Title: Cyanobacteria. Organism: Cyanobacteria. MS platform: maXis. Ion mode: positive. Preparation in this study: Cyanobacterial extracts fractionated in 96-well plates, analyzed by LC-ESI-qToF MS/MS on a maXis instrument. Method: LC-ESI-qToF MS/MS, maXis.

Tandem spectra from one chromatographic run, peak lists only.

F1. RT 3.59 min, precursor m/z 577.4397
(575.320, 100) (511.252, 15) (461.248, 23) (460.238, 15) (345.205, 15) (212.144, 18) (203.103, 20) (177.088, 16) (175.072, 15) (147.115, 19)

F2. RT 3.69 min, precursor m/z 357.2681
(355.186, 100) (341.207, 42) (339.187, 27) (311.180, 29) (281.166, 26) (277.126, 24) (265.181, 28) (215.141, 26) (207.097, 41) (155.086, 24)

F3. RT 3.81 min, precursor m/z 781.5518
(417.223, 100) (416.208, 25) (415.206, 54) (414.197, 15) (413.190, 43) (395.179, 17) (391.205, 33) (371.181, 19) (199.070, 16) (191.067, 19)

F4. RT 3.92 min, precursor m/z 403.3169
(401.227, 54) (401.180, 7) (389.158, 6) (383.226, 6) (304.160, 6) (269.143, 6) (222.113, 14) (221.113, 100) (217.089, 6) (147.118, 6)

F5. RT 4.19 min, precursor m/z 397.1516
(395.234, 12) (395.079, 100) (354.055, 42) (353.053, 30) (234.120, 12) (233.153, 13) (231.134, 14) (215.143, 12) (211.093, 14) (107.085, 16)

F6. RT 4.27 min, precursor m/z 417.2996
(399.212, 58) (339.092, 43) (331.151, 49) (285.143, 46) (271.129, 50) (247.127, 49) (244.141, 39) (218.084, 51) (217.082, 100) (179.065, 60)

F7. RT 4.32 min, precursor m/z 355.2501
(353.162, 46) (353.055, 83) (319.227, 42) (317.216, 46) (309.166, 43) (277.139, 36) (275.155, 28) (268.141, 100) (183.128, 30) (161.094, 35)

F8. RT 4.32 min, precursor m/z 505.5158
(503.280, 76) (408.142, 73) (403.315, 75) (307.173, 100) (267.087, 79) (203.115, 77) (198.156, 84) (197.124, 72) (162.098, 87) (137.093, 72)

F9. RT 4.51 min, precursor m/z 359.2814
(357.201, 100) (343.229, 57) (342.208, 55) (339.158, 63) (327.186, 55) (325.213, 76) (287.202, 50) (195.099, 64) (171.113, 80) (131.091, 49)

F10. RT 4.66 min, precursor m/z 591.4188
(589.299, 8) (325.165, 7) (309.203, 100) (307.182, 7) (291.185, 11) (239.094, 7) (236.132, 7) (235.127, 25) (165.051, 9) (121.059, 7)

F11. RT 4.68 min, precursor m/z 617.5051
(333.200, 32) (333.167, 10) (332.183, 29) (331.183, 100) (325.176, 11) (313.172, 20) (257.110, 29) (231.094, 9) (217.085, 11) (211.067, 8)

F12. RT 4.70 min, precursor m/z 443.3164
(441.313, 29) (427.236, 21) (425.237, 18) (397.226, 18) (384.224, 23) (383.216, 100) (269.218, 24) (251.199, 37) (229.072, 21) (215.173, 26)

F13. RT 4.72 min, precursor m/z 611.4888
(383.174, 27) (343.179, 52) (326.172, 42) (325.168, 100) (307.155, 58) (275.111, 26) (257.105, 27) (247.085, 34) (229.072, 82) (211.063, 72)

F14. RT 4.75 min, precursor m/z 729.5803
(461.354, 8) (445.346, 6) (444.342, 18) (443.339, 100) (384.306, 7) (383.302, 42) (323.273, 6) (310.272, 11) (309.273, 56) (149.125, 7)

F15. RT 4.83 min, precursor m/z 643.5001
(359.377, 68) (357.360, 70) (339.311, 38) (334.352, 35) (333.349, 100) (331.329, 79) (309.338, 41) (291.322, 28) (229.180, 26) (207.191, 50)

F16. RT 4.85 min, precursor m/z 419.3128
(417.404, 30) (405.480, 31) (401.404, 27) (333.314, 22) (309.341, 40) (289.233, 26) (287.286, 38) (233.216, 45) (219.203, 38) (179.145, 100)

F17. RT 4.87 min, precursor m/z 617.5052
(334.354, 18) (333.352, 100) (331.332, 30) (315.332, 16) (310.343, 13) (309.341, 62) (287.290, 16) (247.238, 13) (229.182, 17) (207.190, 55)

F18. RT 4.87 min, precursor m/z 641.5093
(359.377, 25) (357.361, 100) (355.344, 44) (333.351, 36) (331.335, 23) (311.301, 27) (309.337, 18) (247.239, 15) (229.180, 38) (207.192, 19)

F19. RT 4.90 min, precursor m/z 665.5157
(380.274, 18) (379.271, 100) (377.250, 13) (376.301, 14) (357.281, 64) (292.202, 20) (289.197, 14) (251.155, 21) (229.129, 13) (157.133, 13)

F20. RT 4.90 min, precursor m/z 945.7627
(659.531, 46) (373.251, 51) (371.241, 34) (355.238, 81) (325.241, 29) (315.197, 100) (303.193, 73) (285.178, 67) (229.123, 47) (223.110, 31)

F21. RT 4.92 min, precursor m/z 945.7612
(659.383, 27) (611.374, 33) (373.165, 68) (355.159, 100) (333.140, 27) (325.164, 29) (315.128, 47) (303.126, 64) (269.107, 27) (211.063, 30)

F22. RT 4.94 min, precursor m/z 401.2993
(386.246, 57) (383.217, 47) (356.191, 37) (355.195, 50) (325.170, 38) (316.162, 35) (274.149, 41) (247.129, 42) (219.100, 100) (211.064, 41)

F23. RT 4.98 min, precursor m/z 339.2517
(337.074, 57) (323.192, 100) (315.726, 41) (307.157, 39) (257.145, 42) (247.078, 40) (229.112, 55) (211.061, 44) (177.875, 39) (84.024, 50)

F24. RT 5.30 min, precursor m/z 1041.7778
(671.365, 17) (551.268, 23) (511.238, 17) (391.178, 42) (374.171, 25) (373.166, 49) (356.158, 55) (355.156, 100) (253.073, 34) (235.062, 33)

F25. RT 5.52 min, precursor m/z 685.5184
(373.169, 6) (363.212, 9) (361.236, 9) (360.223, 6) (359.215, 17) (355.159, 15) (351.200, 9) (350.198, 32) (349.198, 100) (213.038, 6)

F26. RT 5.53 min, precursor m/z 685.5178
(373.167, 19) (361.194, 10) (359.225, 11) (357.191, 12) (355.156, 25) (351.193, 16) (350.199, 34) (349.197, 100) (337.139, 9) (317.139, 11)

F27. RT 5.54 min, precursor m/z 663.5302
(369.191, 8) (355.161, 8) (351.191, 17) (350.200, 27) (349.198, 100) (335.216, 12) (269.105, 9) (251.095, 14) (239.093, 18) (221.082, 15)

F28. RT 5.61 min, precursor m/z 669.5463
(359.215, 26) (358.206, 32) (357.200, 100) (339.189, 31) (336.220, 19) (335.217, 58) (257.114, 17) (247.129, 27) (231.096, 18) (191.066, 27)

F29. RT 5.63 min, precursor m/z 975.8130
(645.397, 32) (545.316, 63) (505.279, 29) (369.194, 45) (352.187, 30) (351.183, 100) (334.175, 30) (333.171, 81) (269.106, 63) (251.094, 71)

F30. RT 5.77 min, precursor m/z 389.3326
(387.249, 88) (351.181, 52) (305.252, 58) (297.241, 63) (223.057, 55) (221.117, 100) (213.260, 57) (211.065, 63) (203.042, 52) (156.076, 55)

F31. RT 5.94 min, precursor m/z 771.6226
(511.958, 95) (454.748, 93) (381.180, 90) (349.214, 86) (293.214, 100) (254.072, 97) (189.127, 93) (185.133, 92) (139.076, 86) (137.027, 92)

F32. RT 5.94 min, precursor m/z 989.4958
(508.159, 28) (507.154, 100) (506.157, 35) (505.156, 96) (447.127, 21) (366.211, 22) (365.209, 45) (357.169, 9) (341.186, 9) (305.190, 13)

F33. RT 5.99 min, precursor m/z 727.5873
(725.414, 45) (391.206, 57) (389.274, 100) (386.238, 63) (362.245, 69) (361.238, 67) (359.218, 62) (209.055, 46) (201.112, 44) (179.074, 52)

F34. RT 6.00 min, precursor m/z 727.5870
(725.399, 58) (623.367, 52) (466.222, 49) (389.265, 100) (389.198, 55) (349.191, 53) (259.105, 49) (255.017, 49) (219.070, 52) (168.988, 49)

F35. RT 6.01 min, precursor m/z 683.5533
(641.121, 27) (382.202, 68) (361.283, 30) (359.215, 100) (349.207, 43) (349.165, 28) (345.233, 53) (269.196, 28) (231.098, 54) (202.076, 25)

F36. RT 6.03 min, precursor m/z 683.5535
(622.905, 57) (597.326, 55) (503.183, 55) (369.256, 55) (363.186, 53) (361.239, 55) (345.233, 100) (341.208, 59) (241.120, 56) (231.101, 75)

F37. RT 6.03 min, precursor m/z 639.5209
(622.458, 100) (619.436, 55) (527.227, 69) (361.235, 81) (319.222, 60) (315.189, 58) (301.140, 60) (185.103, 56) (178.053, 62) (165.055, 58)

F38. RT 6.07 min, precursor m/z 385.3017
(383.302, 71) (383.260, 100) (376.874, 79) (351.161, 74) (347.181, 71) (276.097, 76) (235.058, 70) (157.095, 80) (157.057, 74) (140.046, 74)

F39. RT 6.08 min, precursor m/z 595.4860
(459.547, 67) (413.941, 70) (384.208, 70) (357.168, 100) (279.008, 70) (258.278, 99) (197.135, 75) (171.116, 76) (171.069, 63) (151.033, 66)

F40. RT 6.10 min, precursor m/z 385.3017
(339.186, 78) (260.119, 59) (251.127, 100) (214.978, 51) (206.119, 51) (203.107, 54) (195.176, 57) (191.039, 52) (189.050, 56) (146.102, 51)

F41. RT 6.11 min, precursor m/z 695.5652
(381.203, 12) (375.183, 8) (361.229, 9) (360.220, 22) (359.217, 100) (357.171, 9) (342.211, 9) (341.206, 15) (219.097, 9) (191.068, 26)

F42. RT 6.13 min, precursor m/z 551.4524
(465.247, 100) (425.205, 77) (372.210, 74) (351.172, 98) (275.060, 76) (274.150, 92) (246.162, 85) (186.082, 76) (151.092, 79) (105.071, 95)

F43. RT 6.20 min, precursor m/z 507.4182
(505.275, 54) (431.201, 48) (421.221, 100) (399.107, 43) (395.173, 43) (319.183, 74) (317.100, 46) (263.002, 45) (257.104, 57) (227.126, 44)

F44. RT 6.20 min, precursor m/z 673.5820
(361.234, 41) (360.220, 31) (359.221, 100) (357.166, 13) (353.195, 17) (343.222, 17) (341.206, 26) (338.237, 21) (337.234, 45) (235.128, 22)

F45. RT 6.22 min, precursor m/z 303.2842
(301.212, 84) (285.222, 72) (175.146, 61) (173.132, 51) (169.105, 54) (159.114, 57) (147.115, 100) (145.100, 52) (135.116, 51) (131.084, 57)

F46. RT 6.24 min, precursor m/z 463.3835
(393.193, 41) (337.173, 44) (295.224, 42) (292.066, 45) (243.139, 50) (221.830, 45) (207.114, 44) (199.091, 100) (160.130, 46) (133.839, 40)

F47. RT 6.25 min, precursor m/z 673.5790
(363.213, 25) (361.232, 29) (360.225, 21) (359.218, 87) (341.206, 18) (338.238, 18) (337.233, 100) (231.096, 10) (191.066, 16) (177.122, 13)

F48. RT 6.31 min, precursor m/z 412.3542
(397.299, 18) (338.229, 22) (337.234, 100) (301.159, 19) (269.173, 34) (217.073, 22) (211.065, 23) (198.088, 18) (185.079, 35) (177.119, 19)

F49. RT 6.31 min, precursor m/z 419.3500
(390.204, 60) (387.245, 59) (357.183, 69) (338.233, 86) (313.048, 64) (242.216, 63) (239.124, 66) (219.092, 100) (179.066, 64) (141.051, 67)

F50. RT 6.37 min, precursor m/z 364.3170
(362.269, 64) (353.194, 75) (346.274, 52) (321.274, 53) (247.089, 71) (234.148, 100) (234.116, 55) (231.796, 52) (229.074, 85) (193.088, 69)

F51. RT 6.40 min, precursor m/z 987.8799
(674.470, 21) (673.464, 45) (360.217, 26) (359.216, 100) (353.200, 15) (341.205, 32) (336.194, 14) (335.187, 15) (229.078, 23) (217.079, 17)

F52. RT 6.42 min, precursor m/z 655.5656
(363.245, 13) (361.238, 14) (342.204, 16) (341.207, 38) (339.237, 14) (338.237, 82) (337.232, 100) (319.223, 62) (208.102, 23) (207.096, 36)

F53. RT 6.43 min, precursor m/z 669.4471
(598.321, 32) (595.289, 65) (359.215, 92) (357.196, 51) (354.202, 40) (353.200, 100) (337.233, 48) (335.188, 81) (229.071, 45) (211.063, 41)

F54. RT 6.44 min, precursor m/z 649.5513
(631.410, 12) (371.213, 10) (353.196, 27) (339.238, 12) (338.236, 27) (337.232, 100) (335.191, 37) (319.216, 12) (208.096, 14) (207.096, 47)

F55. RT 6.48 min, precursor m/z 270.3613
(259.077, 44) (250.941, 52) (247.075, 81) (247.050, 62) (227.112, 57) (213.161, 47) (211.060, 100) (199.007, 46) (197.998, 43) (126.037, 44)

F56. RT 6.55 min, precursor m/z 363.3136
(361.235, 100) (352.924, 53) (286.313, 64) (277.290, 62) (244.887, 59) (235.923, 52) (233.114, 67) (199.060, 54) (191.166, 51) (177.022, 51)

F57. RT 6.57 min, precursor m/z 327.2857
(325.220, 43) (286.308, 100) (279.196, 42) (275.896, 33) (262.951, 31) (258.139, 32) (241.193, 48) (240.043, 33) (229.077, 31) (149.949, 34)

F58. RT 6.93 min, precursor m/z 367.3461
(365.264, 100) (327.231, 72) (325.178, 55) (298.135, 43) (292.682, 43) (233.785, 47) (232.130, 43) (223.744, 43) (159.122, 44) (139.087, 53)

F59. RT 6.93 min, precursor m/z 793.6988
(659.407, 12) (486.108, 10) (439.318, 12) (378.232, 24) (377.231, 100) (374.222, 11) (360.116, 10) (253.901, 10) (245.115, 11) (158.969, 10)

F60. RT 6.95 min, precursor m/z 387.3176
(385.300, 70) (385.222, 65) (385.179, 77) (368.152, 64) (349.176, 85) (335.173, 100) (329.232, 66) (269.729, 60) (260.915, 66) (216.897, 62)
